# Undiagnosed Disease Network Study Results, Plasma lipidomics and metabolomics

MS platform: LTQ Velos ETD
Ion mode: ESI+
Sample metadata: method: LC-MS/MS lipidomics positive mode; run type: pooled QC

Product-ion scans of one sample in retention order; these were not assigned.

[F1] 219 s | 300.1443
mz	INTENSITY
98.942	6
114.019	5
126.068	5
164.981	4
167.940	17
210.249	6
213.756	5
216.216	11
226.241	12
238.176	6
239.243	10
240.120	4
241.814	5
246.212	9
254.241	12
254.936	5
264.325	6
268.250	7
269.083	8
272.197	11
281.699	8
283.150	100

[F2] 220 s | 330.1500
mz	INTENSITY
85.061	20
144.894	12
169.084	5
185.987	19
187.087	5
207.082	97
252.028	5
252.834	9
253.883	18
267.171	7
268.265	16
269.268	8
270.074	7
271.104	100
272.113	9
294.172	4
295.202	4
298.152	5
302.685	5
311.298	8
312.243	23
313.228	16

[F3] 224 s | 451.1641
mz	INTENSITY
331.143	4
387.165	56
395.092	100
433.124	50

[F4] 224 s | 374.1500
mz	INTENSITY
148.051	5
176.082	100
177.086	20

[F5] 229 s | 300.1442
mz	INTENSITY
168.148	7
191.108	4
205.119	4
222.116	3
240.111	8
249.104	6
254.191	4
255.178	4
259.057	5
265.157	6
272.155	5
283.071	100

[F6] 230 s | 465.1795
mz	INTENSITY
331.118	5
387.157	60
409.071	61
433.105	100
447.279	4

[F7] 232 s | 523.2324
mz	INTENSITY
194.845	5
249.086	5
295.688	4
364.672	5
373.268	6
377.156	4
385.264	6
387.282	4
407.245	4
419.398	4
425.024	9
463.005	22
464.551	12
465.191	100
477.493	5
478.906	6
487.359	6
490.369	14
491.282	9
504.251	15
505.344	31
506.321	4

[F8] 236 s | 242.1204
mz	INTENSITY
115.042	5
116.092	7
116.967	4
126.087	5
165.192	4
168.195	21
182.185	25
183.141	7
184.076	7
185.195	8
186.197	12
194.002	6
194.970	7
200.242	15
205.079	12
207.066	28
210.207	9
213.049	5
213.981	35
215.101	6
224.234	100
225.248	63

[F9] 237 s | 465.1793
mz	INTENSITY
331.101	5
387.137	65
409.056	46
433.120	100

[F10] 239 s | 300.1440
mz	INTENSITY
113.083	3
137.090	4
168.113	5
225.269	5
282.230	22
283.203	100

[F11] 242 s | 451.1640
mz	INTENSITY
331.142	4
387.148	52
395.063	100
433.121	51

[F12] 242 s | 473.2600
mz	INTENSITY
122.982	6
198.993	6
327.274	6
335.741	6
343.108	9
356.079	6
357.112	16
363.119	7
371.258	17
390.945	6
397.229	8
409.128	100
410.023	9
415.141	20
417.083	30
427.192	8
431.345	8
432.108	6
437.290	33
439.229	7
455.129	77
456.250	7

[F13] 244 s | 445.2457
mz	INTENSITY
284.821	9
296.865	10
311.246	12
323.134	18
343.291	7
350.047	14
357.174	6
384.172	7
385.211	13
386.338	14
387.054	37
399.405	6
403.423	7
404.130	8
409.296	33
412.366	8
417.320	11
426.228	29
427.178	71
428.321	27
429.031	100
436.662	9

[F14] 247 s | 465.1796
mz	INTENSITY
331.094	5
387.107	65
409.031	58
433.094	100

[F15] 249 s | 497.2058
mz	INTENSITY
196.977	13
401.121	45
419.112	100
441.081	5
447.059	24
465.056	55
466.060	5
479.128	29

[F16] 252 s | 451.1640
mz	INTENSITY
331.042	5
387.124	51
395.026	100
433.050	49
434.039	6

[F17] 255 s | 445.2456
mz	INTENSITY
124.888	10
138.850	5
283.250	12
295.115	5
303.153	6
311.345	8
316.856	6
341.117	13
353.399	5
358.994	13
360.138	13
360.835	6
366.441	9
383.453	12
385.294	18
387.100	10
399.449	8
409.316	11
413.275	17
427.292	100
428.986	74
436.956	19

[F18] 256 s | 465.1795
mz	INTENSITY
331.167	4
387.120	60
409.039	57
433.073	100

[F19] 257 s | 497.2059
mz	INTENSITY
197.015	11
401.189	45
419.163	100
440.097	5
441.101	6
447.123	24
465.135	56
466.187	4
479.175	26

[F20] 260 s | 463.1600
mz	INTENSITY
275.008	13
351.039	19
407.102	100
463.165	30

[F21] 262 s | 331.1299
mz	INTENSITY
83.074	12
101.018	4
175.001	67
180.985	5
227.116	9
231.012	41
275.034	100
313.142	4

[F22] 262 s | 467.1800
mz	INTENSITY
117.010	3
134.965	2
227.924	2
265.312	2
323.031	4
327.059	2
327.984	2
331.129	12
332.135	18
333.136	44
371.189	6
378.096	6
379.097	17
387.198	4
389.199	30
411.122	7
433.156	4
434.160	3
435.160	54
449.175	5
449.874	2
467.185	100

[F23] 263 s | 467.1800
mz	INTENSITY
332.082	5
387.163	12
388.148	61
389.137	48
409.101	8
410.059	26
411.060	20
433.163	11
434.113	100
435.081	78

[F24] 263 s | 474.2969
mz	INTENSITY
105.953	7
124.063	8
219.964	8
284.248	8
331.130	92
361.862	8
387.194	50
409.175	100
410.178	30

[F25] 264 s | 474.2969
mz	INTENSITY
331.025	5
373.300	5
387.123	100
409.269	6
413.415	5
414.359	3
437.277	9
455.329	13
456.387	18
457.298	12
465.455	6

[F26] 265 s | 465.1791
mz	INTENSITY
331.173	5
387.219	64
409.130	27
433.158	100

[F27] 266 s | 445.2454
mz	INTENSITY
140.006	4
209.217	5
236.959	7
255.024	8
259.123	13
273.708	24
301.115	9
353.322	6
382.047	6
385.272	16
389.123	10
402.941	5
407.851	3
409.294	18
427.318	100
429.102	45
436.686	15

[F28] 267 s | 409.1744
mz	INTENSITY
233.112	3
331.080	69
352.040	3
353.003	8
377.010	100
391.121	5
409.171	34

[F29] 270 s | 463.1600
mz	INTENSITY
275.008	14
351.039	20
407.102	100
463.164	36

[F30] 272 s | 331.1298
mz	INTENSITY
83.024	9
100.976	3
174.989	60
181.049	6
227.021	10
231.033	37
275.052	100

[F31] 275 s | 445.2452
mz	INTENSITY
343.357	29
347.289	5
377.289	31
389.115	23
427.461	54
428.277	26
429.138	100

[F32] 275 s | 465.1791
mz	INTENSITY
331.085	5
387.177	64
409.080	36
433.125	100

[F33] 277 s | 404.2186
mz	INTENSITY
121.026	6
125.053	6
128.041	5
171.036	8
185.187	5
224.953	6
257.199	7
259.299	6
267.287	4
314.384	11
319.152	7
328.700	10
349.121	6
361.152	7
362.292	13
367.375	8
368.312	4
369.225	14
380.985	4
386.213	50
387.173	100
387.853	5

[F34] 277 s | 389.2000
mz	INTENSITY
175.015	6
176.019	5
177.020	4
232.082	3
276.071	3
277.073	6
331.130	3
332.134	29
333.136	100
389.198	15

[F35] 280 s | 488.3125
mz	INTENSITY
102.033	100
164.878	4
375.230	3
376.164	13
387.214	9
425.151	17
428.132	6
429.121	3
431.279	21
432.179	62
443.391	5
453.059	10
456.012	5
470.352	30
471.277	11

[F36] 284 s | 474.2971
mz	INTENSITY
201.165	3
259.064	3
299.122	6
315.204	4
331.209	6
348.795	3
357.045	4
376.709	7
386.234	7
387.175	100
416.213	6
418.197	4
427.114	5
437.278	10
438.966	19
446.772	3
447.925	5
455.691	19
456.371	16
457.241	13
458.105	3
465.822	11

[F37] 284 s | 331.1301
mz	INTENSITY
174.976	72
181.039	4
227.127	12
231.082	42
275.087	100
313.325	7

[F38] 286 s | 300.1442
mz	INTENSITY
83.090	6
140.027	7
156.026	7
168.093	15
177.109	7
180.233	18
191.835	13
194.022	7
199.081	15
200.140	8
224.025	9
241.129	11
244.223	11
254.190	19
257.292	8
258.201	8
263.866	13
264.824	10
268.981	7
272.180	17
282.140	79
283.247	100

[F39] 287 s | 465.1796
mz	INTENSITY
331.136	5
369.217	5
377.093	3
387.167	71
409.066	31
415.178	3
433.117	100
447.285	7

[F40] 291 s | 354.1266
mz	INTENSITY
97.092	13
103.013	25
166.023	15
172.903	13
175.069	24
194.104	13
210.055	17
230.110	15
231.013	57
280.296	14
294.241	11
296.109	27
308.245	15
309.255	14
312.330	23
317.249	15
318.344	16
322.094	55
323.048	12
335.111	27
336.259	100
337.261	26

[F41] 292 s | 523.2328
mz	INTENSITY
146.033	23
147.885	27
151.196	30
160.195	27
196.964	45
214.144	56
266.313	25
354.924	36
355.217	63
356.919	59
362.845	38
385.295	60
404.200	35
409.176	66
410.179	48
427.188	97
442.811	69
460.819	100

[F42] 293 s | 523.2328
mz	INTENSITY
207.130	6
301.139	6
343.191	7
347.266	9
348.293	20
355.194	12
385.223	9
409.013	6
425.033	13
450.221	8
461.181	7
462.458	9
463.222	20
463.888	6
465.122	100
467.181	5
479.142	5
486.475	8
487.336	23
491.202	6
504.182	22
505.240	38

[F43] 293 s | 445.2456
mz	INTENSITY
94.106	8
145.104	14
183.084	9
220.281	9
256.013	9
284.872	16
294.865	9
300.143	18
316.854	11
322.731	7
339.924	8
341.016	16
345.191	10
356.900	9
365.324	9
445.245	100

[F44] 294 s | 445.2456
mz	INTENSITY
226.079	8
255.108	12
275.199	10
325.146	8
333.098	8
340.995	10
353.160	11
357.183	10
359.157	11
359.852	8
382.964	9
385.125	18
386.088	10
387.043	16
389.121	23
401.265	13
409.180	43
427.376	96
428.290	19
429.108	100
435.970	22
436.700	24

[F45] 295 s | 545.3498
mz	INTENSITY
96.081	100
97.084	30
184.073	3

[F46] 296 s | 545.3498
mz	INTENSITY
269.178	10
283.186	10
337.249	14
339.170	15
357.218	9
369.232	15
391.329	10
393.113	22
394.033	27
423.307	10
450.253	56
460.554	16
471.284	10
481.288	20
485.158	46
487.238	28
489.110	50
503.432	10
509.412	30
513.364	26
527.354	100
528.204	19

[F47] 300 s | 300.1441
mz	INTENSITY
77.103	6
97.007	6
111.001	9
130.031	8
139.075	4
167.191	5
189.111	5
193.210	17
208.077	8
218.110	5
229.113	19
240.915	11
242.216	15
244.262	7
254.250	27
256.145	5
265.312	9
268.229	11
282.270	89
283.169	100
284.212	3

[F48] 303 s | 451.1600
mz	INTENSITY
117.010	4
135.021	3
165.031	17
175.015	6
231.078	9
275.068	4
313.120	5
321.029	6
331.130	100
339.039	13
369.183	9
377.092	45
387.193	63
395.102	98
433.154	57
451.164	50

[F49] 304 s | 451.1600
mz	INTENSITY
331.100	5
387.132	67
394.099	8
395.072	100
433.095	59

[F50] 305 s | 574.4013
mz	INTENSITY
188.026	12
284.863	12
476.428	24
477.257	22
487.262	20
490.127	19
514.178	16
515.039	13
516.123	18
517.250	25
518.287	21
531.093	16
537.869	13
539.453	36
542.529	69
547.184	14
555.444	24
556.414	100
557.371	89
565.114	71
566.129	36
566.786	12

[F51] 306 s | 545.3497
mz	INTENSITY
96.081	100
97.084	26
195.857	7
269.186	5
360.446	6
489.121	8
514.711	6

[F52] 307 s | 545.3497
mz	INTENSITY
281.192	22
283.119	25
311.302	31
357.042	40
379.931	23
391.359	27
394.157	50
415.135	27
425.031	31
449.320	51
450.170	80
482.274	31
485.228	36
486.154	32
488.219	39
489.068	66
501.230	26
507.044	29
513.380	48
526.637	29
527.297	100
528.283	91

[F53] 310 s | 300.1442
mz	INTENSITY
110.076	4
111.142	4
123.110	7
168.055	8
169.090	6
176.088	7
186.090	5
189.159	20
196.971	6
198.032	5
223.226	5
240.028	22
244.044	10
255.061	5
257.983	9
259.042	9
264.172	8
265.162	8
272.241	12
282.230	68
283.195	100
284.008	4

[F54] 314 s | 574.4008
mz	INTENSITY
379.374	18
417.244	31
460.247	16
466.239	15
476.146	18
480.990	17
486.445	19
487.292	66
489.100	30
511.296	21
514.330	25
515.194	25
516.409	35
517.304	32
531.282	15
538.028	19
539.278	57
542.347	73
555.431	46
556.437	99
557.386	98
565.420	100

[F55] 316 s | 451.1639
mz	INTENSITY
387.122	19
395.075	100
433.180	16
442.792	7

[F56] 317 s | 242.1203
mz	INTENSITY
88.038	4
91.011	6
95.076	7
106.123	6
114.885	5
122.976	8
135.064	6
139.964	4
155.939	4
169.072	6
178.115	9
182.088	44
183.079	23
184.141	5
189.045	7
197.175	12
198.025	10
201.064	13
209.043	5
212.846	6
224.222	100
225.196	32

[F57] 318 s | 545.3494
mz	INTENSITY
233.084	31
339.260	10
344.302	16
366.902	12
375.256	20
415.267	11
441.156	17
447.352	27
460.390	18
485.184	20
489.223	37
491.396	12
503.448	13
508.490	17
513.504	10
515.751	12
518.276	29
526.754	38
527.512	78
528.247	47
529.418	13
536.607	100

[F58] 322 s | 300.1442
mz	INTENSITY
107.105	3
109.093	4
117.060	7
121.981	5
168.118	12
175.042	6
183.155	7
192.014	19
194.215	4
197.146	8
200.014	6
202.090	13
226.262	5
227.279	15
240.178	24
254.012	5
257.298	4
259.103	9
263.207	6
268.192	7
282.212	100
283.211	53

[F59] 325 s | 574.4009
mz	INTENSITY
184.083	11
188.011	11
265.073	12
312.152	13
321.684	15
344.071	12
417.143	11
451.284	12
458.236	10
477.131	9
487.288	34
488.735	25
516.334	11
527.508	26
537.279	17
538.253	37
542.253	73
555.662	32
556.395	100
557.269	86
565.093	89
566.030	17

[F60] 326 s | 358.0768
mz	INTENSITY
210.037	62
318.856	6
322.101	44
328.852	3
358.078	100

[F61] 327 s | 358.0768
mz	INTENSITY
284.129	6
297.247	3
322.088	100
323.154	16
339.391	6
341.230	10

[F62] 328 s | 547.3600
mz	INTENSITY
213.213	7
251.177	9
284.793	11
357.222	8
361.172	7
405.242	6
431.323	13
432.374	7
448.947	16
459.271	14
487.141	88
488.237	22
489.283	8
491.280	14
511.135	26
512.237	11
515.449	10
528.506	10
529.343	63
530.304	100
532.417	12
538.245	12

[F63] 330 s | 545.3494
mz	INTENSITY
133.052	35
176.978	28
305.184	22
321.193	60
353.260	49
359.042	24
391.357	30
433.304	34
441.183	24
457.302	28
458.166	21
487.245	98
490.338	25
496.254	36
501.455	30
503.225	65
509.247	49
513.266	43
514.030	43
527.449	100
528.168	41
535.589	58
